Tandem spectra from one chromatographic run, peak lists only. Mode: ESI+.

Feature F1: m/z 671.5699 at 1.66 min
(671.5677,100%) (654.3734,3%) (654.3002,30%) (636.3041,13%) (636.2776,9%) (613.5176,14%) (595.5303,3%) (595.4993,10%) (582.2352,2%) (580.2083,2%) (560.2901,2%) (524.1605,5%) (393.2966,4%) (393.2203,2%) (352.3237,2%) (302.3009,4%) (259.1698,2%) (59.0608,3%)

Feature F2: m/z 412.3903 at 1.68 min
(412.3900,100%) (377.2886,2%) (352.3171,2%) (352.2342,3%) (352.2107,11%) (294.1771,3%) (293.1810,21%) (59.0627,35%)

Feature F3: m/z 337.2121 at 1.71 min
(337.2139,75%) (320.3009,29%) (302.2955,9%) (277.2016,5%) (59.0626,100%)

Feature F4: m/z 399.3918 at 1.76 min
(399.3913,17%) (381.3546,6%) (381.3110,5%) (358.1700,7%) (338.9695,12%) (336.3276,100%) (319.3004,31%) (310.2862,5%) (301.2910,9%) (299.1576,5%) (298.1815,4%) (256.9631,8%) (250.0945,8%) (226.2115,7%)

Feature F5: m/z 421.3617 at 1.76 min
(421.3590,100%) (386.1462,6%) (368.3544,4%) (362.1463,9%) (361.2372,9%) (361.1773,7%) (361.1492,15%) (328.2162,5%) (314.0005,6%) (313.9917,4%) (305.0846,4%) (301.0035,4%) (256.9992,16%) (256.9651,14%) (231.0109,10%) (149.0220,7%) (143.1187,4%) (59.0624,18%)

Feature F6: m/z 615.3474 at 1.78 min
(615.3464,100%) (598.4628,15%) (416.2577,87%) (415.2537,70%) (372.2335,5%) (221.1393,5%) (178.1138,4%) (177.1103,13%) (134.0881,6%) (133.0851,26%) (89.0599,9%) (59.0620,4%)

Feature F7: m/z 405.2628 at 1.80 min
(405.2684,100%) (388.2293,11%) (388.1798,11%) (387.2802,17%) (345.1918,13%) (296.6862,5%) (279.1632,7%) (262.0992,2%) (261.0927,5%) (261.0802,18%) (241.0283,11%) (149.0227,28%) (133.0837,3%) (127.1100,30%) (113.1339,5%) (109.1002,17%) (71.0875,2%)

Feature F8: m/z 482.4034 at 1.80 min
(482.3979,100%) (465.3768,74%) (465.2238,33%) (464.3055,5%) (422.2623,7%) (341.2968,34%) (339.2905,15%) (331.1484,24%) (315.3025,5%) (313.1300,9%) (283.1719,8%) (273.2445,14%) (237.1618,8%) (235.1483,44%) (220.1226,9%) (197.0722,7%) (185.1914,8%) (177.1080,5%)

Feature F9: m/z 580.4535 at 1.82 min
(563.3322,6%) (522.3556,100%) (504.3429,4%) (302.3055,70%) (302.1438,32%) (301.1404,37%) (284.2950,12%) (184.0722,15%)

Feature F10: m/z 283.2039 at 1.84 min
(283.2054,100%) (266.1548,13%) (241.1617,18%) (227.1393,10%) (227.0977,9%) (227.0818,5%) (224.0990,5%) (223.1619,5%) (213.1269,84%) (196.1425,5%) (171.0783,52%) (171.0241,6%) (140.0378,4%) (121.1007,5%) (114.9610,24%) (102.9687,7%) (83.0866,11%) (57.0755,7%)

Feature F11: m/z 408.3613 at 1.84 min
(408.3644,100%) (391.3336,10%) (391.2854,31%) (391.2227,17%) (331.1534,13%) (325.1933,6%) (317.2504,6%) (308.2969,8%) (292.1744,10%) (280.1667,5%) (279.1531,12%) (251.0440,6%) (195.1203,30%) (167.0326,18%) (150.0270,29%) (149.0217,77%) (130.1550,7%) (126.0370,26%)

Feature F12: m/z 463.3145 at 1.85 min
(428.3009,30%) (428.2229,7%) (421.2404,13%) (405.2496,7%) (403.3321,68%) (403.3090,45%) (403.2280,45%) (383.3129,19%) (343.1983,100%) (343.1782,36%) (342.0092,6%) (301.1429,31%) (255.1515,15%) (59.0621,49%) (57.0767,5%)

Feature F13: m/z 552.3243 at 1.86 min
(552.3219,100%) (535.3129,5%) (494.2352,8%) (475.2553,3%) (472.3674,1%) (465.2226,3%) (411.3027,3%) (385.2955,3%) (331.1456,3%) (279.1502,1%) (237.1763,3%) (237.1513,1%) (184.0716,3%) (144.0529,1%) (119.0876,1%) (88.1125,24%)

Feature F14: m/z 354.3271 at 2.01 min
(354.3271,99%) (337.3203,100%) (336.3292,9%) (320.3019,21%) (319.2918,9%) (302.2982,5%) (302.2863,4%) (301.2877,4%) (81.0699,4%)

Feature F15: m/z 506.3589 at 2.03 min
(506.3548,83%) (489.2160,100%) (433.1519,69%) (377.0902,77%) (365.3094,8%) (335.1778,4%) (321.0271,32%) (147.0191,6%)

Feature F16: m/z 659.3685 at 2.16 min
(659.3731,100%) (599.2521,3%) (553.2451,5%) (129.1358,3%) (129.1028,52%) (87.0564,12%)

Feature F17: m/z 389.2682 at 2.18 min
(389.2737,100%) (372.3302,9%) (372.2485,7%) (348.2549,9%) (344.3170,5%) (331.3002,5%) (279.1545,7%) (242.1893,5%) (167.0367,25%) (149.0236,69%) (111.0436,4%) (71.0919,4%) (69.0717,5%) (59.0608,3%)

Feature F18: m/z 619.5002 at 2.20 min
(619.4996,100%) (531.2776,2%) (89.1158,8%) (88.1128,49%)

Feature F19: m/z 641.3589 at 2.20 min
(641.3594,100%) (624.3751,3%) (624.1476,2%) (623.5407,3%) (623.5262,2%) (581.2469,2%) (581.2161,4%) (581.1686,2%) (565.4913,4%) (531.2879,4%) (301.1430,2%) (111.0916,40%)

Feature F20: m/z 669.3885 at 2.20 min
(669.3834,19%) (652.4935,12%) (652.3150,9%) (651.5673,6%) (609.4587,11%) (593.5178,9%) (593.4951,20%) (551.4326,16%) (422.3324,14%) (413.2673,11%) (391.2839,9%) (390.2961,9%) (295.1959,10%) (228.1959,5%) (139.1228,100%) (138.0940,4%) (59.0636,15%)

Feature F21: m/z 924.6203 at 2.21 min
(924.6241,21%) (864.3536,4%) (646.5002,5%) (553.2502,5%) (531.2645,14%) (394.3501,100%) (377.3542,10%) (377.3237,48%) (374.3094,6%) (195.1239,21%)

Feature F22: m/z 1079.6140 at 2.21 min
(549.3004,40%) (548.2959,40%) (532.2777,100%) (531.2721,99%) (397.1995,7%) (119.0864,4%)

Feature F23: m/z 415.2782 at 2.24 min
(415.2812,54%) (355.2185,23%) (295.1939,100%) (119.0857,8%)

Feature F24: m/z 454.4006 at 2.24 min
(437.4413,6%) (437.3613,8%) (437.2882,12%) (419.3415,32%) (419.2729,8%) (413.2695,100%) (409.3729,6%) (401.3290,15%) (394.2603,13%) (391.3672,8%) (383.3407,20%) (355.3317,6%) (353.2362,16%) (353.1553,50%) (335.2960,15%) (295.1961,53%) (102.1296,6%) (59.0629,9%)

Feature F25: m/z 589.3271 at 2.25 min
(589.3267,100%) (587.4464,1%) (531.2803,1%) (311.2594,1%) (59.0628,11%)

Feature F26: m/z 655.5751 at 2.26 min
(655.5691,100%) (614.4547,1%) (597.5173,5%) (595.5217,3%) (595.4815,1%) (595.4501,2%) (579.5096,20%) (535.4612,4%) (377.2698,2%) (377.1919,1%) (336.3244,1%) (301.2111,7%) (301.1414,6%) (279.2171,2%) (226.1762,1%) (219.1754,2%) (125.1090,1%) (59.0623,4%)

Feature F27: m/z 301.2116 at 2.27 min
(301.2101,100%) (284.2577,4%) (283.2811,23%) (271.2809,22%) (270.2778,3%) (265.2715,4%) (255.2827,6%) (245.0784,3%)

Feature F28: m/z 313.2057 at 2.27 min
(313.2099,10%) (295.2211,6%) (295.1949,100%) (281.2487,6%) (239.0668,7%) (205.0839,24%) (149.0231,79%) (91.0552,50%)

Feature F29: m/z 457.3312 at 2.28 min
(457.3289,100%) (440.3619,5%) (440.2681,5%) (416.2543,6%) (397.2873,4%) (397.2476,4%) (397.2054,6%) (356.2180,31%) (355.2133,11%) (296.1957,88%) (295.1920,47%)

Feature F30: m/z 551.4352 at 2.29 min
(551.4307,100%) (534.2889,64%) (491.2429,4%) (414.1897,6%) (295.1946,98%) (279.1199,6%) (264.1254,5%) (238.1663,5%) (237.1589,6%) (184.0750,5%) (120.0877,4%) (119.0852,12%)

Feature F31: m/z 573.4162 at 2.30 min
(573.4144,100%) (556.3298,1%) (555.3798,2%) (555.3690,2%) (513.3419,2%) (513.2178,2%) (513.1949,1%) (513.1340,1%) (513.1166,4%) (471.1988,3%) (453.1810,28%) (317.1815,2%) (261.0377,3%) (256.9691,1%) (217.0518,3%)

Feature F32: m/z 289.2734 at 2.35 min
(289.2691,100%) (272.2260,55%) (272.1636,5%) (272.1392,18%) (254.2347,13%) (254.2224,47%) (248.0947,4%) (236.2057,9%) (232.1925,17%) (187.1214,8%) (107.0725,49%)

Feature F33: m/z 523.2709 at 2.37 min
(523.2739,100%) (503.2353,1%) (463.3011,3%) (463.1925,1%) (463.1665,2%) (436.3586,2%) (436.3388,2%) (331.1349,1%) (235.1446,2%) (184.0785,3%) (59.0630,13%)

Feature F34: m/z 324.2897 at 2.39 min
(324.2906,100%) (307.2593,7%) (289.2581,7%) (279.1574,63%) (279.0920,4%) (271.2455,7%) (223.1083,9%) (205.0846,27%) (149.0220,70%) (113.0588,3%) (101.0617,6%)

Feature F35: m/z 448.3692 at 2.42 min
(448.3629,100%) (431.3406,4%) (431.2773,1%) (413.3391,4%) (413.3169,2%) (413.2993,3%) (413.2254,2%) (407.3261,1%) (407.2335,2%) (395.2057,1%) (388.2476,7%) (385.3399,2%) (367.3305,1%) (347.2147,6%) (345.2020,2%) (297.1359,1%) (97.0764,2%) (59.0616,15%)

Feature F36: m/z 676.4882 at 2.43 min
(184.0723,100%)

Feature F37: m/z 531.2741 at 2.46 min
(531.2690,100%) (496.3757,2%) (411.1780,5%) (410.3080,11%) (397.2010,8%) (307.1197,3%) (279.1198,1%) (263.1305,3%) (243.1060,2%) (235.1463,3%) (133.0636,6%) (122.0709,8%) (119.0849,27%)

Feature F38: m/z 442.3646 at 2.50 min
(442.3701,17%) (382.2337,21%) (322.2112,100%) (321.2101,28%)

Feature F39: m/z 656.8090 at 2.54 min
(656.8067,31%) (654.3328,14%) (640.3132,13%) (639.3100,100%) (637.3044,86%) (583.2479,39%) (582.2419,9%) (581.2391,31%) (527.1848,8%) (525.1810,7%)

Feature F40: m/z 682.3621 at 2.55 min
(682.3619,100%) (637.3030,20%) (581.2397,10%) (525.1784,2%)

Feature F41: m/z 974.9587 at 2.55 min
(974.9547,65%) (660.2892,5%) (659.2859,69%) (654.3297,21%) (639.3085,5%) (638.3093,13%) (637.3030,100%) (581.2406,16%)

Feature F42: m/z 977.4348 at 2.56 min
(977.4339,93%) (660.2863,6%) (659.2833,100%)

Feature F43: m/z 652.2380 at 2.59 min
(652.2331,5%) (644.3414,5%) (637.3156,8%) (637.2889,5%) (635.3383,5%) (635.2868,100%) (592.4568,7%) (579.2307,14%) (579.1944,4%) (185.0690,6%) (184.0716,18%)

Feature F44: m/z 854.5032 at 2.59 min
(854.4981,11%) (654.3284,76%) (637.3038,100%) (581.2433,12%)

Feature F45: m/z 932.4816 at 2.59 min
(932.4771,16%) (654.3298,45%) (637.3030,100%) (581.2394,15%)

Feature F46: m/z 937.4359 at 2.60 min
(937.4362,100%) (659.2847,97%) (637.3041,4%) (301.1406,39%)

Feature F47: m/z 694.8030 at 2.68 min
(694.7994,97%) (686.2889,46%) (656.2764,36%) (654.3303,6%) (637.3061,100%) (628.2377,5%) (581.2438,40%) (579.5331,59%) (525.1805,13%) (59.0630,29%)

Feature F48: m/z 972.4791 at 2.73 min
(972.4801,25%) (654.3267,29%) (638.3024,7%) (637.3026,100%) (581.2411,12%)

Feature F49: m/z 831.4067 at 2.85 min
(831.4096,23%) (553.2546,100%) (301.1435,6%)

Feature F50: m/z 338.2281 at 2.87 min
(338.2300,100%) (321.2504,8%) (296.2030,14%) (280.0888,5%) (279.1572,12%) (279.0869,25%) (255.1502,5%) (177.1602,6%) (149.0198,8%) (60.0839,16%) (60.0687,6%) (60.0636,14%) (59.0628,91%)

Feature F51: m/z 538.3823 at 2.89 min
(538.3804,100%) (521.3909,8%) (521.3206,6%) (520.3875,17%) (497.2827,6%) (480.2626,3%) (480.2394,4%) (478.2799,7%) (478.2465,45%) (477.2531,11%) (404.2085,21%) (387.2502,7%) (283.2600,19%) (260.1383,3%) (184.0849,7%) (184.0720,24%) (119.0829,4%) (59.0646,4%)

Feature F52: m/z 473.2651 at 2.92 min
(473.2649,81%) (88.1128,100%) (88.0763,4%) (59.0617,9%)

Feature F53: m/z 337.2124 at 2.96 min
(337.2140,58%) (279.0898,6%) (254.1455,6%) (59.0625,100%)

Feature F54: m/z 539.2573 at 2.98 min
(539.2569,100%) (522.3461,3%) (521.4642,2%) (483.1877,14%) (479.2581,11%) (408.2811,8%) (387.2588,8%) (362.2995,3%) (253.1218,1%) (175.0152,2%) (159.0778,22%) (154.1195,2%) (133.0665,2%) (131.0876,5%) (131.0480,2%) (119.0855,3%) (107.0505,3%)

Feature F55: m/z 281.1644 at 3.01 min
(281.1639,37%) (207.0918,21%) (206.0880,9%) (205.0868,5%) (151.0283,100%) (150.0264,78%) (149.0236,56%)

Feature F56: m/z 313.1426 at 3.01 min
(296.2293,7%) (239.0708,7%) (205.0846,29%) (149.0231,100%) (91.0551,77%)

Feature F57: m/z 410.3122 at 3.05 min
(410.3135,100%) (408.3001,17%) (393.3750,8%) (364.3037,10%) (268.1751,13%) (267.1762,13%) (266.1749,7%) (252.1822,30%) (251.1830,34%) (250.1767,25%) (223.1775,9%) (222.1780,24%) (221.1725,18%) (206.1549,5%) (150.0873,4%) (136.0776,5%) (132.1345,6%) (81.0194,5%)

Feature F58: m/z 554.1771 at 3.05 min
(554.1825,23%) (537.1547,11%) (519.1553,9%) (519.1276,5%) (371.1004,100%) (355.0689,70%) (341.0139,4%) (297.0779,7%) (281.0515,26%) (266.9970,22%) (223.0622,30%) (207.0336,8%)

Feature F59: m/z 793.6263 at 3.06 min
(793.6230,56%) (408.3084,100%) (406.2932,8%) (362.3018,9%) (266.1714,10%) (250.1771,21%) (221.1740,23%)

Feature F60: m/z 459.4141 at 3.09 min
(459.4202,100%) (442.3379,10%) (442.3232,24%) (441.3532,6%) (399.3200,10%) (399.1838,4%) (358.2039,5%) (325.1961,9%) (301.1605,11%) (301.1408,86%) (88.1134,5%) (74.0978,67%) (69.0462,7%) (59.0622,8%)

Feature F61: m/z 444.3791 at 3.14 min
(444.3800,100%) (384.2558,3%) (324.2278,2%) (310.2109,11%) (309.2070,3%) (59.0625,34%)

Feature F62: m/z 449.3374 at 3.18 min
(449.3392,95%) (389.2601,32%) (367.2810,100%) (307.2471,6%) (104.9911,7%) (59.0619,36%)

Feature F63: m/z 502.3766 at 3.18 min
(502.3771,100%) (485.3680,12%) (485.3365,27%) (467.3724,24%) (461.2339,16%) (444.2783,8%) (443.2665,60%) (442.3011,6%) (442.2819,17%) (408.2988,14%) (383.2456,6%) (382.2626,72%) (359.2081,11%) (327.2935,9%) (324.2349,8%) (323.2247,65%) (313.2745,9%) (309.2061,38%)

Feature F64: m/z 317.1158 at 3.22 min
(317.1178,100%) (300.2674,3%) (264.2392,5%) (256.9642,5%) (137.0593,2%) (102.0910,2%) (59.0640,5%)

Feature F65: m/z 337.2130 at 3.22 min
(337.2132,83%) (320.3087,7%) (279.0906,17%) (254.1517,7%) (201.0535,8%) (59.0627,100%)

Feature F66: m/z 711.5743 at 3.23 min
(711.5702,13%) (651.5418,11%) (367.2815,100%)

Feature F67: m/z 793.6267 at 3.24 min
(793.6273,70%) (408.3091,100%) (362.3021,19%) (294.1691,4%) (266.1724,15%) (250.1771,34%) (221.1744,43%) (220.1654,6%)

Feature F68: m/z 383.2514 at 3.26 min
(383.2514,23%) (323.2240,100%) (301.1398,12%)

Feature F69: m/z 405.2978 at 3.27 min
(405.2937,100%) (364.2634,3%) (364.2458,3%) (345.2085,3%) (323.2237,44%) (246.1955,3%) (245.1889,3%) (229.1982,2%) (228.1961,2%) (173.1358,2%)

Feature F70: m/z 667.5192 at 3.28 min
(667.5140,100%) (609.5023,1%) (607.4915,33%) (383.2422,3%) (371.3159,3%) (323.2259,26%) (309.2061,14%) (301.1422,4%) (59.0631,2%)

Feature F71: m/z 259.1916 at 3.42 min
(259.1913,8%) (242.1369,7%) (200.1215,14%) (158.0127,100%) (98.9750,30%) (59.0623,7%)

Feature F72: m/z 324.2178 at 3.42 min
(324.2172,100%) (282.1622,6%) (279.1581,39%) (279.1027,4%) (279.0927,3%) (242.2373,5%) (223.1079,9%) (205.0840,33%) (149.0219,54%) (139.0121,3%)

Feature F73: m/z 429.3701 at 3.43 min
(429.3723,100%) (411.3409,6%) (411.2998,26%) (411.2765,4%) (394.3797,4%) (383.3305,8%) (369.1253,4%) (369.0210,6%) (328.2147,5%) (88.1133,4%) (59.0634,66%)

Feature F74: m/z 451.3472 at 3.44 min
(451.3438,100%) (434.3617,4%) (434.3132,3%) (433.4327,4%) (410.3381,8%) (410.2672,6%) (409.2581,2%) (393.3027,3%) (392.2914,4%) (363.2374,4%) (350.2455,22%) (349.2653,2%) (349.2416,9%) (173.0784,3%) (61.0774,3%) (60.0819,3%) (60.0632,2%) (59.0630,28%)

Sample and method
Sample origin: Homo sapiens
Material: cultured hepatoma cells
Genotype: GCKR P446L overexpression
Time: 24 h
Strain: HuH-7 Lok
Treatment: oleic acid 200 uM
Method: positive mode QTOF lipidomics
Medium: delipidated serum DMEM
Dataset: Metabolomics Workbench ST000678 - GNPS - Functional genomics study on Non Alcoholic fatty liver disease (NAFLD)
